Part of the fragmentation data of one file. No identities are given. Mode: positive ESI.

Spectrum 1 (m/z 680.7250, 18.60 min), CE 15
# mz	INTENSITY
88.1075	4.0
92.9675	2.6
189.9713	2.9
212.8821	3.5
254.0668	4.6
257.9150	4.4
313.9298	4.9
319.1575	6.1
340.1355	4.9
376.2244	5.4
412.2708	5.8
418.1255	5.4
523.0574	5.2
611.8167	3.8
645.4640	4.6
680.7241	100.0

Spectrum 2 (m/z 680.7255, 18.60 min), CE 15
# mz	INTENSITY
55.9405	5.3
83.9188	6.0
93.0870	3.3
104.8818	5.8
163.8754	3.4
203.2301	5.9
210.9357	6.0
242.2514	5.3
251.7187	5.5
309.2924	5.8
331.7759	3.8
345.8015	5.4
368.4249	6.3
374.4487	5.8
379.3978	5.1
551.1351	5.1
566.6680	5.8
589.9694	6.3
625.6352	6.3
680.7230	100.0

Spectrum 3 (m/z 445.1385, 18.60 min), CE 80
# mz	INTENSITY
56.9649	100.0
97.9676	4.3
115.0068	10.1
133.0173	7.3
139.0067	4.9
141.0223	4.3
157.0173	7.1
171.0692	7.0
175.0278	6.4
175.0642	8.8
187.0642	8.4
189.0799	17.0
205.0749	10.3

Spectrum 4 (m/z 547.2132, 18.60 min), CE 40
# mz	INTENSITY
105.9621	4.7
141.1431	4.5
153.0546	10.1
176.8951	5.2
177.8225	4.6
197.0810	100.0
261.1122	4.9
293.1369	10.4
331.0573	4.8
356.0544	61.9
371.0789	24.3
374.0648	75.3
389.0885	26.2
404.4439	4.7
442.1263	4.6
469.3873	4.1

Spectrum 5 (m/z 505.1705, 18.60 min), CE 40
# mz	INTENSITY
55.0451	6.2
92.0557	6.6
144.9189	4.8
165.0889	5.9
174.9895	7.3
189.0793	13.3
197.0807	31.5
198.0843	24.5
205.0746	6.8
225.1161	9.7
243.1264	6.2
251.0965	5.8
253.1114	6.1
269.1062	58.9
287.1166	100.0
287.8336	5.6
291.0878	6.1
301.0726	19.3
305.1276	10.2
307.0512	5.9
339.1109	9.1
393.8515	5.5
496.5613	7.1

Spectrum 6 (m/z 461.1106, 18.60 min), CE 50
# mz	INTENSITY
90.9479	6.8
143.0157	4.8
155.0152	4.2
156.9949	5.4
159.0101	4.5
172.9894	5.8
173.0261	4.5
175.0053	4.4
175.0415	4.9
185.0262	5.3
193.0674	6.6
203.0367	19.4
221.0472	100.0
226.0525	9.9
241.0891	6.0
244.0624	7.4
257.0695	6.7
267.0669	9.1
281.0645	6.7
283.0994	7.1
285.0777	10.0

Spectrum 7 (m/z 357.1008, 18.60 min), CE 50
# mz	INTENSITY
56.9649	13.5
85.0286	8.9
115.0068	19.6
133.0174	15.8
215.0747	17.5
231.0694	14.8
233.0850	100.0
251.0958	19.5

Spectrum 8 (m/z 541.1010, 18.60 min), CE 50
# mz	INTENSITY
225.9924	11.3
238.9998	6.6
240.9796	10.7
241.9867	5.2
253.0154	16.9
253.9872	27.8
254.9951	100.0
256.0028	32.4
258.9903	7.8
259.9977	5.9
269.0108	12.9
271.0259	6.1
271.9975	14.4
273.0059	30.2
274.0131	10.2
276.0443	11.0
278.0238	12.4
279.0318	6.3
283.0265	14.0
291.0321	6.3
304.0395	39.0
306.0549	74.7
322.0495	33.0
332.0342	29.6
335.0578	6.1
350.0448	72.8
365.0685	11.8
368.0552	35.6

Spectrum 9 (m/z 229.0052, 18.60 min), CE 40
# mz	INTENSITY
56.9650	11.8
85.0288	12.2
86.0321	6.5
115.9826	9.7
116.9665	5.1
140.9777	7.2
158.9884	100.0
168.9727	4.6

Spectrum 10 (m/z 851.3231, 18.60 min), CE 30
# mz	INTENSITY
178.2271	7.3
269.1061	44.7
277.0519	4.2
287.1165	100.0
323.1170	5.0
329.1275	6.3
339.1106	9.0
357.1220	7.7
367.1066	6.9
385.1161	7.0
427.1281	24.6
445.1380	76.5
463.1476	9.1
499.2574	10.4

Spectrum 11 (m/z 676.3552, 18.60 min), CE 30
# mz	INTENSITY
95.0600	10.3
97.0756	8.8
124.0864	11.2
126.1021	47.0
166.1334	28.7
170.0919	28.6
288.2315	4.7
317.2586	6.3
331.2377	4.1
356.2694	17.7
378.2901	5.9
396.3006	100.0
397.3042	14.3
413.3271	70.7
414.3305	11.5
439.3052	4.3
440.2889	5.8
456.3330	22.8
572.3330	39.6
573.3364	7.9
589.3590	10.6
632.3648	4.0

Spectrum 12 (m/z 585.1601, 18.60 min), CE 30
# mz	INTENSITY
178.2279	5.2
349.0735	4.6
349.0959	48.8
367.0669	7.1
367.1062	100.0
368.0714	17.7
385.1172	12.4

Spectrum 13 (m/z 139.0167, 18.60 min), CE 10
# mz	INTENSITY
56.9651	100.0
97.9910	5.9
98.9838	5.1
122.0592	6.0

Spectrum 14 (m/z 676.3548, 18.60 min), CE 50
# mz	INTENSITY
95.0598	22.7
97.0754	19.0
109.0754	25.1
124.0864	21.6
126.1020	16.0
136.0863	4.8
166.1334	16.5
170.0919	9.4
270.2215	4.9
288.2319	12.1
290.2475	12.3
300.2321	6.0
317.2586	11.1
355.2740	29.6
356.2694	16.7
378.2901	9.8
396.3005	100.0
397.3036	15.1
413.3272	11.3
440.2896	4.1

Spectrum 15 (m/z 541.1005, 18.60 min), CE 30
# mz	INTENSITY
321.0781	15.7
350.0448	19.8
365.0681	100.0
368.0557	12.5
383.0784	18.7

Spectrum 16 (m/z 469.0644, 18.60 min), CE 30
# mz	INTENSITY
135.1257	5.8
191.8669	6.0
203.0372	5.2
229.0275	8.7
248.0347	57.9
249.0425	100.0
263.0211	8.7
263.0367	6.2
263.2146	5.1
267.0532	61.8
291.0320	7.7
293.0318	10.4
293.1366	9.5
293.1719	8.8
307.0482	69.5
311.1167	6.1
325.0587	14.0
335.0434	38.1
342.0964	5.1
349.2422	5.5
359.0423	12.9
377.0539	9.5
429.3384	6.1
449.0430	6.5
459.3538	5.4

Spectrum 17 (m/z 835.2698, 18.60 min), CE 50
# mz	INTENSITY
215.0745	16.0
217.0901	6.9
233.0850	100.0
235.1007	49.6
251.0955	25.5
253.1112	11.1
261.0802	10.4
279.0905	33.0
297.1010	12.5

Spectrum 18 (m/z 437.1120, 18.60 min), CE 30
# mz	INTENSITY
261.1096	7.7
263.0580	8.9
275.0581	6.5
275.0944	10.7
279.0892	8.8
293.0688	16.5
293.1053	6.5
297.1000	9.9
303.0896	100.0
304.0931	9.4
321.1001	73.4
322.1037	7.4
344.1164	4.2
377.0904	47.6
378.0938	5.5

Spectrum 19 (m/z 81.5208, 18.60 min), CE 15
# mz	INTENSITY
56.9650	100.0
70.0128	21.1
79.0182	44.8

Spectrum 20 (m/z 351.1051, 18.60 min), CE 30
# mz	INTENSITY
56.9631	7.0
90.9751	16.8
122.0255	6.7
132.9808	11.4
133.0997	7.7
147.0315	11.8
147.1157	6.2
159.1155	6.6
174.0539	18.7
175.0718	68.0
180.0222	25.6
181.0096	33.5
181.0847	7.5
199.0204	100.0
199.0956	15.9
221.0483	11.4
265.1105	54.2
266.1140	9.3
267.0898	12.4
283.1210	24.1
285.1003	8.0
291.0899	32.4
292.0937	9.8
293.1362	6.0
309.1005	96.1
310.1037	25.1
327.1113	20.2
351.1051	10.7

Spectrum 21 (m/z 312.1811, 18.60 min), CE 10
# mz	INTENSITY
230.8902	0.7
248.9008	3.3
253.1073	1.1
270.9178	1.0
271.0476	1.2
288.9283	2.4
289.0570	0.7
312.1810	100.0

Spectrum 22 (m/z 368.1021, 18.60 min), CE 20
# mz	INTENSITY
156.0767	1.3
178.2268	0.7
322.1552	0.7
324.0773	0.8
368.1019	100.0

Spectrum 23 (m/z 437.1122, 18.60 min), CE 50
# mz	INTENSITY
56.9649	4.9
215.0744	21.4
217.0901	7.3
233.0850	100.0
235.1007	27.6
251.0955	21.9
253.1112	4.9
279.0904	12.6
297.1011	4.5

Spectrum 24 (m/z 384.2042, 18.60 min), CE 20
# mz	INTENSITY
383.6944	0.6
384.1523	2.9
384.2044	100.0
384.3339	1.5

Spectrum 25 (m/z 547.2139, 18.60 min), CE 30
# mz	INTENSITY
61.0397	7.8
153.0548	6.0
185.0811	11.2
197.0810	100.0
261.1124	6.3
293.1385	35.4
356.0548	14.4
371.0795	41.2
374.0651	11.9
389.0885	34.8

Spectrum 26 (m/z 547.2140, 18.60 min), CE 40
# mz	INTENSITY
61.0397	7.1
153.0548	10.2
197.0810	100.0
261.1124	4.7
293.1390	5.6
356.0545	26.4
371.0791	10.7
374.0651	22.1
389.0883	8.7

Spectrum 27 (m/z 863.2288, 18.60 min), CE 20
# mz	INTENSITY
275.0592	24.2
293.0698	28.2
361.0598	4.3
391.0703	6.2
451.0913	10.6
511.1642	100.0

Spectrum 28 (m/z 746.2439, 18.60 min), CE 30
# mz	INTENSITY
107.0842	20.4
135.1155	53.2
185.9598	17.7
224.0483	55.6
226.0639	21.4
242.0586	42.8
243.0667	62.6
266.0589	71.2
267.0668	36.2
278.0588	21.8
279.0668	43.0
284.0691	94.4
285.0773	97.0
292.0746	100.0
295.0618	19.4
297.0774	78.0
310.0851	53.4
313.0723	24.5
325.0723	21.7
326.0801	58.9
339.1375	15.8
341.0674	20.1
355.0829	27.8
364.1687	16.6
382.0690	18.5
383.0778	47.2
400.0800	22.0
401.0884	56.6

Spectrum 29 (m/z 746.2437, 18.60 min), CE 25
# mz	INTENSITY
135.1152	28.5
224.0480	25.1
242.0585	38.3
243.0665	29.4
247.9598	10.2
266.0586	32.8
278.0587	9.4
279.0666	16.1
284.0690	59.2
285.0770	41.2
292.0744	58.6
297.0771	46.5
308.0693	8.9
310.0849	67.5
313.0721	10.5
320.0690	11.7
325.0721	10.4
326.0798	40.6
341.0672	12.6
355.0826	11.6
356.0907	11.8
364.1683	22.6
382.0693	25.2
383.0775	43.0
400.0798	53.3
401.0880	100.0
402.0957	15.8
460.1018	8.2

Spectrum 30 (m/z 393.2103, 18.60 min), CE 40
# mz	INTENSITY
393.2102	100.0

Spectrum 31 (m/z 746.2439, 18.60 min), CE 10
# mz	INTENSITY
284.0694	4.9
310.0849	13.1
356.0904	8.5
364.1683	8.8
382.0697	17.3
394.1791	28.6
399.0917	4.1
400.0802	100.0
401.0874	52.1
402.0957	7.3
418.0912	18.7
446.0855	6.4
460.1015	10.1
486.1169	12.8
552.2008	14.7
558.1026	7.2
570.2115	39.6
571.2158	12.8
576.1129	63.9
577.1176	12.6
594.1233	4.5
728.2337	6.8
746.2450	32.1

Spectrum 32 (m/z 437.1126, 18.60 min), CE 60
# mz	INTENSITY
56.9649	9.2
115.0068	11.3
133.0174	9.0
215.0744	22.1
231.0694	11.8
233.0850	100.0
235.1007	6.1
251.0956	23.3

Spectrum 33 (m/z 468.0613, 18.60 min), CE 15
# mz	INTENSITY
139.0756	5.6
339.0180	7.4
357.0286	8.8
367.0136	7.5
385.0238	24.4
403.0346	5.2
427.0338	15.7
445.0449	100.0
463.0554	57.7

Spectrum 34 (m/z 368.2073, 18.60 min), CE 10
# mz	INTENSITY
327.1118	0.8
368.2074	100.0

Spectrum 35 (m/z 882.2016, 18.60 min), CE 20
# mz	INTENSITY
293.0323	27.3
294.0298	100.0
311.0430	19.6
312.0414	35.0
452.0521	6.8
469.0645	9.3
470.0652	16.3
530.1358	27.9

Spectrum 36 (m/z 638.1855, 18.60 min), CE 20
# mz	INTENSITY
256.0859	100.0

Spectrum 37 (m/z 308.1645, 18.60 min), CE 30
# mz	INTENSITY
141.0695	100.0
142.0729	7.1

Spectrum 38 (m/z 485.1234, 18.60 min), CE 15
# mz	INTENSITY
309.0906	100.0
485.1226	14.6

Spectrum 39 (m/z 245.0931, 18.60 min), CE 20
# mz	INTENSITY
170.0604	100.0

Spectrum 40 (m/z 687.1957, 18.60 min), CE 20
# mz	INTENSITY
275.0593	73.1
293.0698	87.0
317.0702	4.4
361.0596	7.1
391.0707	6.1
451.0912	8.2
511.1641	100.0

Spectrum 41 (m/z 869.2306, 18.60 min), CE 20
# mz	INTENSITY
259.0942	14.6
281.0761	100.0
396.9882	16.5
411.0555	4.4
429.0668	7.6
435.1257	13.3
457.0617	32.9
457.1085	67.7
497.1754	6.2
517.1675	6.0

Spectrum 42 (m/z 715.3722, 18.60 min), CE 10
# mz	INTENSITY
369.1513	40.3
370.1549	4.1
715.3718	100.0

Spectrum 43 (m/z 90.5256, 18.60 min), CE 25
# mz	INTENSITY
56.9652	100.0
68.0077	4.6
77.0129	22.2
86.0180	7.8

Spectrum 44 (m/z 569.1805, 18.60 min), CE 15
# mz	INTENSITY
308.0589	100.0
393.1481	56.7
569.1802	43.8

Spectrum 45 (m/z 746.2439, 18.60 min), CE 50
# mz	INTENSITY
93.0681	82.0
107.0838	100.0
129.9694	12.4
131.9488	13.9
135.1151	79.9
144.9566	27.8
149.0032	29.0
157.9644	51.6
161.9594	13.1
166.0059	62.7
173.9593	14.8
174.9673	13.1
185.9595	15.2
194.0373	12.8
206.0374	23.7
208.0530	24.8
212.0479	12.2
224.0479	24.4
225.0558	29.8
243.0664	23.4
249.0557	22.3
266.0582	29.2
267.0665	50.8
279.0665	36.8
284.0686	18.1
285.0769	18.6
295.0615	13.0
297.0773	12.3

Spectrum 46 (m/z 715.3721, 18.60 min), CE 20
# mz	INTENSITY
103.0379	2.1
193.1190	2.1
369.1516	45.1
370.1550	4.7
387.1489	5.3
715.3718	100.0

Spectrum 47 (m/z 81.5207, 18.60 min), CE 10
# mz	INTENSITY
54.0338	4.4
56.9648	100.0
79.0179	9.8

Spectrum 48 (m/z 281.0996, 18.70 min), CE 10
# mz	INTENSITY
150.0768	0.5
202.0673	0.5
209.0846	0.6
210.1277	1.6
227.0953	1.6
239.9593	0.6
239.9950	0.7
253.1545	1.1
257.0696	0.7
263.0901	1.0
263.1271	1.0
263.1640	0.7
281.0996	100.0

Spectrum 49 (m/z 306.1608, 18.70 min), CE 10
# mz	INTENSITY
65.0851	0.7
106.9200	0.7
167.0899	1.3
178.2247	2.0
180.1021	2.1
181.1053	3.0
203.0697	1.8
203.7704	1.1
219.9929	1.1
223.8596	1.1
259.8798	1.4
264.9209	3.2
282.8980	1.3
282.9321	1.7
283.0647	1.1
283.0847	2.7
306.1600	100.0

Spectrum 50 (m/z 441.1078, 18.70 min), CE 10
# mz	INTENSITY
242.0586	6.5
284.0693	6.7
292.0747	5.4
310.0853	20.2
326.0802	8.3
382.0702	7.5
399.0941	5.1
400.0806	98.6
401.0883	100.0
418.0916	33.4
419.0953	4.5
441.1085	12.3

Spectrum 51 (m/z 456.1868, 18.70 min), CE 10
# mz	INTENSITY
114.8951	3.3
116.9403	3.5
123.1402	2.2
126.9795	3.3
155.8965	4.0
165.9003	3.4
218.7622	3.7
237.1120	4.8
245.0231	4.0
245.1174	3.9
279.1572	6.2
280.0531	5.2
280.1573	14.0
281.0765	16.3
340.0549	6.0
341.0505	3.6
344.1913	3.5
410.0609	9.5
411.0573	4.7
421.2032	3.7
428.0708	9.5
429.0659	6.8
456.1892	100.0

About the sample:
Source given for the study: Homo sapiens
Study: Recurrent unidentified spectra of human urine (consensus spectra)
